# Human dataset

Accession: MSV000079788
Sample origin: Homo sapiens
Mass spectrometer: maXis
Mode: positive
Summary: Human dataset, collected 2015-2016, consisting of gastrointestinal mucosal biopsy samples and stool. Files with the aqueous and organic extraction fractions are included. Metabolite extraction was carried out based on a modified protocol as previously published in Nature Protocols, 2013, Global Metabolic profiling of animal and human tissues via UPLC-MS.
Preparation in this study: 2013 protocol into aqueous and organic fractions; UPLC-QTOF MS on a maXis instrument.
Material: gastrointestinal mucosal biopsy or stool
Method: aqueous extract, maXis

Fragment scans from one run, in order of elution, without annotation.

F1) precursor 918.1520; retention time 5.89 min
++++ >70% | 217.1375
+++ 30-70% | 129.1024; 136.0749; 172.1163
++ 10-30% | 120.0811; 166.0857; 212.1005; 213.1614; 244.1350; 245.1305

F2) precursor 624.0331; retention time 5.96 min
++++ >70% | 622.0290
++ 10-30% | 540.0064
+ <10% | 331.9531; 393.9693; 413.9789; 415.9718; 455.9865; 475.9953; 477.9883; 558.0137

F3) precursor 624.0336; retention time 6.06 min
++++ >70% | 622.0289
++ 10-30% | 540.0061
+ <10% | 331.9545; 351.9619; 393.9685; 413.9773; 455.9871; 475.9918; 477.9883; 558.0163

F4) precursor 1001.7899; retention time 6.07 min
++++ >70% | 217.1392
+++ 30-70% | 129.1023; 136.0775; 226.1158; 245.1319
++ 10-30% | 101.0722; 218.1361; 227.1711; 244.1342; 374.1569

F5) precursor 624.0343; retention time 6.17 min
++++ >70% | 622.0292
++ 10-30% | 540.0065
+ <10% | 393.9702; 413.9763; 415.9726; 455.9883; 475.9922; 477.9897; 558.0156; 624.0336

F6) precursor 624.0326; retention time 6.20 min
++++ >70% | 622.0294
++ 10-30% | 540.0062
+ <10% | 331.9536; 393.9702; 413.9759; 415.9717; 455.9862; 475.9940; 477.9884; 558.0180

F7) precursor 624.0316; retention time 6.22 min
++++ >70% | 622.0293
++ 10-30% | 540.0056
+ <10% | 331.9548; 393.9698; 415.9699; 455.9855; 475.9908; 477.9879; 558.0155; 624.0335

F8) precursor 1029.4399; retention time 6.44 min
++++ >70% | 120.0817
+++ 30-70% | 129.1024; 159.0910; 230.1106; 376.1696; 489.2502
++ 10-30% | 201.1057; 213.0893; 341.1443; 972.4987

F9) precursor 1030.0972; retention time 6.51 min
++++ >70% | 120.0815
+++ 30-70% | 110.0719; 129.1025; 159.0927; 191.1162; 229.0984; 230.1110; 257.1268; 270.1077; 376.1696

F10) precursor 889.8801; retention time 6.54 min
++++ >70% | 120.0806; 129.1024
+++ 30-70% | 187.1075; 215.1025; 244.0921
++ 10-30% | 136.0759; 233.1653; 235.1091; 261.1600; 326.1347

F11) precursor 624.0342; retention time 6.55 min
++++ >70% | 622.0292
++ 10-30% | 540.0057
+ <10% | 393.9718; 415.9713; 455.9860; 475.9913; 477.9878; 541.0079; 558.0153; 624.0330

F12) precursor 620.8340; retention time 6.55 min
++++ >70% | 540.0052
+++ 30-70% | 477.9894; 558.0163
++ 10-30% | 331.9537; 393.9713; 413.9756; 415.9722; 455.9876; 475.9929; 541.0054

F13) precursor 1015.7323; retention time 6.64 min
++++ >70% | 120.0804; 129.1015
+++ 30-70% | 166.0857; 186.1303; 201.1215; 216.1338; 237.1341; 350.2148; 511.2622; 716.4371

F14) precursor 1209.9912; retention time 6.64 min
++++ >70% | 120.0798; 129.1009
+++ 30-70% | 110.0725; 136.0770; 284.1260; 631.5845; 656.3463; 656.5975; 730.8942
++ 10-30% | 103.0552

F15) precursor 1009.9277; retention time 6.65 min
++++ >70% | 120.0810
+++ 30-70% | 129.1018; 216.0974; 823.5101
++ 10-30% | 242.1528; 259.1060; 277.1195; 630.4172; 716.4444; 824.0103

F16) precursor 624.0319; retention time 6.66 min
++++ >70% | 622.0287
++ 10-30% | 540.0065
+ <10% | 393.9701; 413.9766; 415.9732; 455.9865; 475.9936; 477.9893; 558.0139; 624.0353

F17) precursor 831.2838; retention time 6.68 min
++++ >70% | 120.0830; 129.1039
++ 10-30% | 102.0565; 136.0775; 159.0925; 187.1463; 197.1349; 201.1266; 216.1026; 242.1512

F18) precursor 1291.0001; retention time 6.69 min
++++ >70% | 120.0834; 129.1038
+++ 30-70% | 102.0560; 129.0660; 136.0784; 189.1216; 201.1293; 216.1013; 233.1693; 581.3026

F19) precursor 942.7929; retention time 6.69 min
++++ >70% | 120.0835; 129.1042
+++ 30-70% | 823.5196
++ 10-30% | 102.0569; 143.1216; 159.0932; 187.0741; 242.1521; 243.1396; 824.0237

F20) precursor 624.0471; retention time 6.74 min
++++ >70% | 622.0441
++ 10-30% | 540.0181
+ <10% | 331.9601; 393.9792; 413.9856; 415.9807; 455.9969; 476.0037; 477.9997; 558.0297

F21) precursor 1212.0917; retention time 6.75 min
++++ >70% | 120.0833
+++ 30-70% | 129.1046; 136.0772; 284.1338; 684.8870
++ 10-30% | 101.0740; 189.1292; 226.1251; 249.1353; 656.6074

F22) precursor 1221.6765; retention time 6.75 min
++++ >70% | 136.0793
+++ 30-70% | 110.0719; 120.0839; 129.1057
++ 10-30% | 166.0630; 189.1284; 191.1188; 217.0876; 237.1407; 284.1320

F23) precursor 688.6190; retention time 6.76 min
++++ >70% | 110.0766; 120.0870
+++ 30-70% | 129.1096; 209.1141
++ 10-30% | 136.0831; 141.1095; 169.1066; 181.1164; 185.1740; 237.1411

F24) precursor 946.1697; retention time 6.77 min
++++ >70% | 110.0759; 120.0867; 129.1088; 185.1740
+++ 30-70% | 212.1119; 213.1715; 298.1523; 654.3904
++ 10-30% | 136.0852; 209.1130

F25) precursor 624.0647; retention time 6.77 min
++++ >70% | 622.0607
++ 10-30% | 540.0319
+ <10% | 331.9716; 393.9905; 413.9955; 456.0109; 476.0160; 478.0135; 558.0435; 624.0657

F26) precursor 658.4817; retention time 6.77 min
++++ >70% | 110.0768; 120.0868; 129.1089
+++ 30-70% | 136.0837; 209.1144
++ 10-30% | 159.0978; 169.1046; 185.1750; 213.1712; 270.1595

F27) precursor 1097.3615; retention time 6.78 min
++++ >70% | 120.0866; 129.1099
+++ 30-70% | 110.0773; 136.0837; 141.1113; 209.1039; 227.1388; 243.1527; 244.1090; 354.1472

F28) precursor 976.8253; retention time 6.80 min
++++ >70% | 110.0744; 116.0729; 120.0837
+++ 30-70% | 101.0737; 102.0572; 129.1050; 130.0533; 207.1170; 217.1392; 240.1007

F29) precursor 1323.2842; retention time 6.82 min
++++ >70% | 129.1022; 237.1355
+++ 30-70% | 110.0700; 136.0762; 266.1557; 350.2154; 451.2573
++ 10-30% | 132.1010; 166.0579; 351.2221

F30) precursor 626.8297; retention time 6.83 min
++++ >70% | 624.0314
+++ 30-70% | 129.1015; 623.0322
++ 10-30% | 110.0715; 120.0828; 212.0996; 416.9650; 542.0002; 579.3570; 625.0281

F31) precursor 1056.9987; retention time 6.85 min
++++ >70% | 110.0710; 129.1019
+++ 30-70% | 120.0813; 136.0756; 213.0864; 237.1338; 245.0940; 391.1478; 451.2676; 520.1886

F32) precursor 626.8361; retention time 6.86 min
++++ >70% | 624.0349
++ 10-30% | 110.0710; 120.0802; 129.1020; 167.0866; 181.1057; 199.1104; 227.1102; 415.9678; 623.0330

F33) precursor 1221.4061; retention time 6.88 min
++++ >70% | 138.0550; 237.1340
+++ 30-70% | 110.0707; 129.1031; 136.0725; 141.1038; 166.0637; 213.0902; 284.1282; 584.2989

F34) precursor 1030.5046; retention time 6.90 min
++++ >70% | 159.0919
+++ 30-70% | 245.0965; 344.1642; 347.2281; 475.2864
++ 10-30% | 104.0530; 120.0806; 147.1124; 542.2267; 574.3541

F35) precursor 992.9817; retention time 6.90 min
++++ >70% | 120.0813; 129.1035; 159.0908; 245.0945
+++ 30-70% | 110.0715; 136.0756; 237.1333; 244.0939; 344.1614; 391.1446

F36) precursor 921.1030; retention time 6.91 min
++++ >70% | 147.0773
+++ 30-70% | 130.0502; 136.0767; 159.0923; 245.0967; 246.1449
++ 10-30% | 120.0798; 129.1022; 258.1079; 344.1612

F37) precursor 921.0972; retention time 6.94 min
++++ >70% | 120.0818; 129.1015
+++ 30-70% | 110.0718; 130.0531; 136.0747; 147.0779; 159.0901; 217.1360; 245.0979; 246.1475

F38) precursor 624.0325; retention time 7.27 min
++++ >70% | 622.0291
++ 10-30% | 540.0073
+ <10% | 393.9712; 413.9775; 415.9729; 455.9889; 475.9934; 477.9894; 558.0155; 624.0364

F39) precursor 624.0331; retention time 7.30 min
++++ >70% | 622.0294
++ 10-30% | 540.0046
+ <10% | 331.9541; 393.9711; 413.9757; 415.9718; 455.9882; 475.9942; 477.9889; 558.0158

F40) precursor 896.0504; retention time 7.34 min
++++ >70% | 120.0814; 129.1019
+++ 30-70% | 159.0894; 244.0896
++ 10-30% | 110.0736; 127.0844; 136.0758; 201.1257; 251.1473; 650.3689

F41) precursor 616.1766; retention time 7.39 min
++++ >70% | 616.1768
+++ 30-70% | 557.1602
++ 10-30% | 558.1631; 614.1791
+ <10% | 129.1015; 498.1558; 499.1480; 555.1666; 559.1642; 601.1495

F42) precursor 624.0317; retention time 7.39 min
++++ >70% | 622.0295
++ 10-30% | 540.0051
+ <10% | 393.9714; 413.9767; 415.9737; 455.9881; 475.9933; 477.9895; 558.0153; 624.0313

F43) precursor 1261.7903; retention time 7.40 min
++++ >70% | 326.1719; 454.2337
+++ 30-70% | 129.1014; 136.0759; 204.1359; 741.3160; 794.4014; 907.4823; 1020.5661; 1091.6130

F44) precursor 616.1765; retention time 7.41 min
++++ >70% | 616.1763
+++ 30-70% | 557.1627
++ 10-30% | 558.1666
+ <10% | 498.1465; 499.1514; 543.1517; 555.1656; 556.1703; 559.1661; 614.1770

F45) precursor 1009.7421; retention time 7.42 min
++++ >70% | 120.0812; 136.0754
+++ 30-70% | 129.1025; 183.1500; 204.1340; 242.1507; 244.0951; 315.1301; 326.1706; 794.3930

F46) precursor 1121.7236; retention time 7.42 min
++++ >70% | 120.0823; 129.1025; 183.1488; 204.1351; 314.1143; 326.1721
+++ 30-70% | 136.0758; 315.1267; 525.2668; 794.4011

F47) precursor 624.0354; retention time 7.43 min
++++ >70% | 622.0295
++ 10-30% | 540.0058
+ <10% | 331.9535; 393.9704; 413.9781; 455.9848; 475.9930; 477.9894; 558.0144; 624.0309

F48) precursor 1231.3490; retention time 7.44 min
++++ >70% | 615.1733
+++ 30-70% | 120.0823; 129.1005; 616.1704; 1231.3462
++ 10-30% | 110.0718; 136.0748; 217.1391; 284.1322; 366.1310

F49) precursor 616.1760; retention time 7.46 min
++++ >70% | 616.1755
+++ 30-70% | 557.1626
++ 10-30% | 558.1655
+ <10% | 498.1487; 499.1524; 543.1448; 555.1653; 556.1653; 559.1677; 614.1810

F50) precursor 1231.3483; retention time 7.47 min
++++ >70% | 615.1654
+++ 30-70% | 129.1011; 571.1752; 616.1678; 617.1736; 1231.3481
++ 10-30% | 110.0727; 120.0778; 130.1077; 185.0933

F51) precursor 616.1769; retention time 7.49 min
++++ >70% | 616.1767
+++ 30-70% | 557.1637
++ 10-30% | 558.1657
+ <10% | 498.1506; 499.1558; 543.1413; 555.1698; 556.1678; 559.1686; 614.1796

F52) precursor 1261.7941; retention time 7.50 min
++++ >70% | 326.1724
+++ 30-70% | 204.1340; 314.1151; 631.3413; 741.3159; 794.4037; 1020.5669
++ 10-30% | 315.1248; 454.2290; 617.1816

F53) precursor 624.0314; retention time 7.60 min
++++ >70% | 622.0294
++ 10-30% | 540.0062
+ <10% | 331.9542; 393.9706; 415.9736; 455.9870; 475.9923; 477.9874; 558.0140; 624.0326

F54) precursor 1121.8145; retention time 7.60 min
++++ >70% | 120.0812; 129.1022; 136.0729; 204.1373; 315.1299; 326.1692
+++ 30-70% | 183.1128; 183.1497; 421.1726; 794.4011

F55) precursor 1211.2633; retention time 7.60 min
++++ >70% | 302.0798; 415.1624; 484.2524
+++ 30-70% | 120.0815; 129.1026; 258.1068; 284.0698; 320.0919; 433.1755; 644.2832

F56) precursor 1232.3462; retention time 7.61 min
++++ >70% | 615.1773
+++ 30-70% | 129.1070; 136.0800; 616.1727
++ 10-30% | 168.0763; 185.1316; 200.1078; 215.0487; 617.1870; 1146.5645

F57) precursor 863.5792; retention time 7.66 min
++++ >70% | 110.0715; 120.0819
+++ 30-70% | 129.1033; 136.0751; 159.0914; 216.1467; 230.1122; 235.1064; 241.0777; 616.1776

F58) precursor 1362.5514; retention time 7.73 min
++++ >70% | 302.0785; 484.2508
+++ 30-70% | 185.1306; 258.1089; 284.0681; 320.0934; 415.1638; 433.1746; 485.2522; 644.2808

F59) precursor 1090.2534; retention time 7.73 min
++++ >70% | 120.0802; 302.0818
+++ 30-70% | 129.1024; 173.1267; 185.1274; 272.1711; 320.0880; 415.1658; 484.2519; 644.2875

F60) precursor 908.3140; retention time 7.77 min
++++ >70% | 120.0809; 136.0751
+++ 30-70% | 129.1034; 168.0720; 215.1410; 226.1494
++ 10-30% | 251.1524; 268.1744; 302.0834; 484.2467

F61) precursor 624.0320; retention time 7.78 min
++++ >70% | 622.0282
++ 10-30% | 540.0055
+ <10% | 331.9531; 393.9689; 415.9729; 455.9857; 475.9919; 477.9891; 558.0145; 624.0307

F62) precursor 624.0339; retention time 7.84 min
++++ >70% | 622.0292
++ 10-30% | 540.0057
+ <10% | 393.9714; 413.9753; 415.9724; 455.9854; 475.9925; 477.9892; 558.0175; 624.0342

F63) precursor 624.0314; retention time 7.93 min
++++ >70% | 622.0292
++ 10-30% | 540.0052
+ <10% | 331.9539; 393.9691; 455.9867; 475.9933; 477.9882; 541.0103; 558.0153; 624.0331

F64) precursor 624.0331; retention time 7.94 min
++++ >70% | 622.0288
++ 10-30% | 540.0049
+ <10% | 393.9698; 413.9784; 415.9718; 455.9875; 475.9951; 477.9895; 558.0151; 624.0321

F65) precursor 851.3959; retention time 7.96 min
++++ >70% | 120.0827; 129.1015; 159.0907; 437.1926
+++ 30-70% | 110.0719; 136.0754; 169.0970; 207.1183; 217.1362; 599.3366

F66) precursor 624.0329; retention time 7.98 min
++++ >70% | 622.0297
++ 10-30% | 540.0050
+ <10% | 331.9555; 393.9694; 415.9732; 455.9875; 475.9945; 477.9883; 558.0167; 624.0314

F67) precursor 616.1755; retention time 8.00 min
++++ >70% | 616.1760
+++ 30-70% | 557.1634
++ 10-30% | 558.1661
+ <10% | 233.1567; 498.1520; 499.1517; 555.1680; 556.1847; 559.1658; 614.1777

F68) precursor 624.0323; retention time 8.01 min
++++ >70% | 622.0300
++ 10-30% | 540.0051
+ <10% | 393.9704; 415.9698; 455.9880; 475.9943; 477.9893; 541.0065; 558.0159; 624.0309

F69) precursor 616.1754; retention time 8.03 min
++++ >70% | 616.1737
+++ 30-70% | 557.1619
++ 10-30% | 558.1647
+ <10% | 152.0599; 211.1385; 498.1415; 555.1624; 557.2801; 559.1696; 614.1761

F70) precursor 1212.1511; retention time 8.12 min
++++ >70% | 302.0833; 484.2509
+++ 30-70% | 120.0828; 185.1326; 200.1016; 272.1684; 320.0905; 415.1599; 433.1755; 815.3563

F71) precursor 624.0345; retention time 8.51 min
++++ >70% | 622.0295
++ 10-30% | 540.0049
+ <10% | 393.9711; 413.9774; 415.9722; 455.9877; 475.9929; 477.9868; 558.0156; 624.0339

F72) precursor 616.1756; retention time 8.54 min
++++ >70% | 616.1754
++ 10-30% | 557.1572; 558.1597; 614.1738
+ <10% | 121.1084; 256.0130; 261.8711; 336.0834; 455.9911; 504.8949

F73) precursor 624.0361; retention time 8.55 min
++++ >70% | 622.0297
++ 10-30% | 540.0054
+ <10% | 331.9540; 393.9700; 413.9756; 415.9705; 455.9865; 475.9927; 477.9887; 558.0156

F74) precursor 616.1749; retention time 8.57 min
++++ >70% | 616.1735
+++ 30-70% | 557.1586
++ 10-30% | 152.0576; 298.9098; 337.2808; 439.2222; 499.1474; 555.1679; 558.1646; 614.1727

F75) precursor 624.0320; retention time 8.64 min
++++ >70% | 622.0289
++ 10-30% | 540.0054
+ <10% | 331.9541; 393.9703; 415.9733; 455.9876; 475.9932; 477.9874; 558.0158; 624.0316

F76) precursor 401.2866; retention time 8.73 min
++++ >70% | 401.2880
+++ 30-70% | 115.9643
++ 10-30% | 98.9642; 128.9557; 131.9802; 152.0552; 331.9579; 334.0095; 373.9691; 397.9562

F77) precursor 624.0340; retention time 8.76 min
++++ >70% | 622.0291
++ 10-30% | 540.0059
+ <10% | 331.9533; 393.9716; 413.9777; 455.9850; 475.9944; 477.9896; 558.0148; 624.0336

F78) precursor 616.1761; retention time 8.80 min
++++ >70% | 616.1802
++ 10-30% | 136.0591; 226.0108; 343.2223; 478.3207; 540.0031; 557.1664; 558.1689; 614.1569; 614.1846

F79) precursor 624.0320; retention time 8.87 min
++++ >70% | 622.0291
++ 10-30% | 540.0045
+ <10% | 393.9705; 413.9769; 415.9716; 455.9869; 475.9926; 477.9900; 558.0141; 624.0336

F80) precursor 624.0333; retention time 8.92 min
++++ >70% | 622.0291
++ 10-30% | 540.0049
+ <10% | 393.9717; 413.9747; 415.9719; 455.9848; 475.9936; 477.9886; 558.0147; 624.0349

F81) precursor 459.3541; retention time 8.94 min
++++ >70% | 459.3538
+++ 30-70% | 417.2379
++ 10-30% | 176.9915; 418.2372
+ <10% | 228.9744; 308.9412; 337.2686; 346.9633; 391.1576; 457.3456

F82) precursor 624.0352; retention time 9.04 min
++++ >70% | 622.0295
++ 10-30% | 540.0048
+ <10% | 393.9705; 413.9783; 415.9713; 455.9859; 475.9932; 477.9897; 558.0175; 624.0319

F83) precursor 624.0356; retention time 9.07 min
++++ >70% | 622.0284
++ 10-30% | 540.0047
+ <10% | 331.9521; 393.9693; 413.9751; 455.9896; 475.9940; 477.9896; 541.0099; 558.0171

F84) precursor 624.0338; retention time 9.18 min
++++ >70% | 622.0291
++ 10-30% | 540.0056
+ <10% | 331.9532; 393.9716; 413.9776; 455.9846; 475.9937; 477.9902; 558.0161; 624.0318

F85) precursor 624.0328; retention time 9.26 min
++++ >70% | 622.0294
++ 10-30% | 540.0055
+ <10% | 331.9546; 393.9684; 413.9776; 455.9878; 475.9913; 477.9873; 558.0165; 624.0326

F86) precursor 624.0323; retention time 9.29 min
++++ >70% | 622.0289
++ 10-30% | 540.0035
+ <10% | 393.9701; 413.9761; 455.9865; 475.9938; 477.9880; 541.0087; 558.0142; 624.0302

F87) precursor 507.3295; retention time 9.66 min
++++ >70% | 507.3298
++ 10-30% | 156.0741; 243.1279; 287.1540; 336.3235; 367.3209; 421.2238
+ <10% | 106.0707; 152.0672; 251.0799

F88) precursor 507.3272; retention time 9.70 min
++++ >70% | 507.3288
++ 10-30% | 104.1053; 147.0091; 184.0737; 191.0333; 244.9197; 267.8718; 313.0392; 339.2921; 442.1537

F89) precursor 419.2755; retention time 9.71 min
++++ >70% | 419.2768
++ 10-30% | 127.0384; 132.9660; 136.9383; 231.1514; 245.0535; 267.0137; 310.0501; 315.2412; 357.2193

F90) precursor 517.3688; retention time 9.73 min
++++ >70% | 517.3687
++ 10-30% | 113.0018; 153.0347; 177.9966; 193.9788; 226.8979; 227.9650; 348.1531; 369.8173; 453.8329

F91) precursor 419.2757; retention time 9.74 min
++++ >70% | 419.2750
++ 10-30% | 146.1043; 170.9030; 175.1176; 185.0044; 248.1154; 288.0102; 293.1357; 295.1857; 357.2351

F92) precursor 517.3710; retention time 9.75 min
++++ >70% | 517.3699
++ 10-30% | 397.0986
+ <10% | 95.0855; 217.0260; 223.0962; 223.1497; 235.0753; 270.1441; 294.3126; 365.0278

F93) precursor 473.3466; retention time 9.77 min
++++ >70% | 473.3415
++ 10-30% | 405.1700
+ <10% | 152.0535; 155.0130; 174.1903; 195.1764; 281.1195; 376.0008; 393.1079; 405.1355

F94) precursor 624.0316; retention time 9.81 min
++++ >70% | 622.0287
++ 10-30% | 540.0059
+ <10% | 393.9706; 413.9777; 455.9871; 475.9922; 477.9881; 541.0084; 558.0134; 624.0328

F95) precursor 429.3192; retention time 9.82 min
++++ >70% | 429.3181
++ 10-30% | 169.0273; 340.2209
+ <10% | 146.0971; 157.1039; 220.0457; 266.1082; 311.2867; 331.2106; 339.2248

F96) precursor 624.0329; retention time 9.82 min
++++ >70% | 622.0296
++ 10-30% | 540.0053
+ <10% | 393.9717; 413.9749; 415.9744; 455.9898; 475.9937; 477.9884; 558.0171; 624.0304

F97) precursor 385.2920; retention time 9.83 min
++++ >70% | 385.2926
++ 10-30% | 101.0584; 134.0707; 136.0690; 165.0960; 193.9400; 225.0213; 321.2159; 341.0683; 383.1790

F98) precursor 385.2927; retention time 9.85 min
++++ >70% | 385.2908
++ 10-30% | 185.0180; 339.2189
+ <10% | 131.0885; 189.0002; 239.9554; 242.1249; 269.1911; 321.2043; 359.2292

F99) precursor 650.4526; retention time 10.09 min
++++ >70% | 184.0772
++ 10-30% | 185.0797; 650.4509
+ <10% | 107.0845; 125.0041; 213.9217; 323.2846; 349.2918; 442.0076; 467.3886

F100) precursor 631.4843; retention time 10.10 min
++++ >70% | 327.2354
++ 10-30% | 325.2165; 326.2216; 328.2392; 373.2318
+ <10% | 117.0738; 152.0604; 174.0389; 301.8748; 447.2552

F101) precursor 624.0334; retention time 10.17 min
++++ >70% | 622.0286
++ 10-30% | 540.0049
+ <10% | 331.9548; 393.9695; 413.9782; 455.9866; 475.9929; 477.9879; 558.0162; 624.0333

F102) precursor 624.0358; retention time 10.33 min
++++ >70% | 622.0295
++ 10-30% | 540.0068
+ <10% | 331.9550; 393.9707; 413.9749; 455.9854; 475.9934; 477.9890; 558.0149; 624.0358

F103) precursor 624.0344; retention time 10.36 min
++++ >70% | 622.0289
++ 10-30% | 540.0054
+ <10% | 393.9691; 413.9746; 415.9716; 455.9879; 475.9926; 477.9885; 558.0145; 624.0341

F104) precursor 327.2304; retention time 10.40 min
++++ >70% | 327.2259
++ 10-30% | 97.1033; 206.8770; 225.9459; 230.8642; 243.1714; 254.1192; 261.8930; 285.2128; 325.2185

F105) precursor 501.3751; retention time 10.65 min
++++ >70% | 501.3772
++ 10-30% | 397.1759; 433.1885
+ <10% | 195.0072; 221.9132; 330.8452; 345.8867; 354.7112; 377.1542; 431.2335

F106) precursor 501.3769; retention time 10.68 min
++++ >70% | 501.3740
++ 10-30% | 415.1876; 433.1862; 439.2080
+ <10% | 151.9424; 219.1474; 277.1017; 310.1516; 449.3091; 472.1378

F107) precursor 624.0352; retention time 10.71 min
++++ >70% | 622.0295
++ 10-30% | 540.0051
+ <10% | 351.9612; 393.9679; 413.9785; 415.9709; 455.9893; 475.9923; 477.9903; 558.0182

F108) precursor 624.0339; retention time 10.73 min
++++ >70% | 622.0290
++ 10-30% | 540.0046
+ <10% | 331.9523; 393.9691; 413.9751; 455.9896; 475.9919; 477.9882; 558.0147; 624.0327

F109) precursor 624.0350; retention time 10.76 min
++++ >70% | 622.0284
++ 10-30% | 540.0045
+ <10% | 393.9686; 413.9762; 415.9713; 455.9884; 475.9908; 477.9887; 558.0143; 624.0286

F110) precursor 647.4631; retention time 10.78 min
++++ >70% | 647.4700
+ <10% | 167.1507; 169.9973; 201.1222; 231.9709; 232.0102; 251.1460; 257.2210; 376.7874; 433.0059

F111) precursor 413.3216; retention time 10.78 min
++++ >70% | 413.3233
++ 10-30% | 113.0002
+ <10% | 109.0994; 146.0730; 171.0355; 193.0965; 227.1253; 283.0626; 285.1062; 345.2695

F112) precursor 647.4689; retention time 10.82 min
++++ >70% | 647.4671
++ 10-30% | 137.0701; 142.0814; 299.1948; 303.8856; 326.8476; 343.2374; 357.1072; 462.7601; 494.0020

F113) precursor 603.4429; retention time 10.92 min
++++ >70% | 603.4434
+ <10% | 145.1040; 295.8554; 301.1385; 321.2906; 351.2448; 357.2163; 471.9518; 503.0158; 522.7227

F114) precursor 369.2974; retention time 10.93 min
++++ >70% | 369.2953
++ 10-30% | 143.9498; 195.0627; 253.1662; 327.2293; 331.0007
+ <10% | 117.9874; 124.0054; 124.9890; 184.8881

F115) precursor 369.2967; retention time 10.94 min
++++ >70% | 369.2972
++ 10-30% | 174.9860; 255.0930
+ <10% | 75.0772; 109.1016; 141.0244; 170.9993; 177.0009; 246.9398; 351.0968

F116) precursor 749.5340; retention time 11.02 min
++++ >70% | 749.5368
++ 10-30% | 184.0725
+ <10% | 129.1046; 191.1294; 378.9475; 399.0737; 399.1094; 412.6686; 544.7691; 712.8145

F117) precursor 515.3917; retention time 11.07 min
++++ >70% | 515.3907
+ <10% | 123.1205; 152.9511; 204.0166; 234.1864; 247.1522; 313.2610; 358.7963; 373.1390; 383.7300

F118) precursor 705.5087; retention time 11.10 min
++++ >70% | 705.5105
++ 10-30% | 184.0745
+ <10% | 195.1877; 339.2097; 339.2893; 340.2978; 379.2864; 406.0050; 434.9565; 490.5842
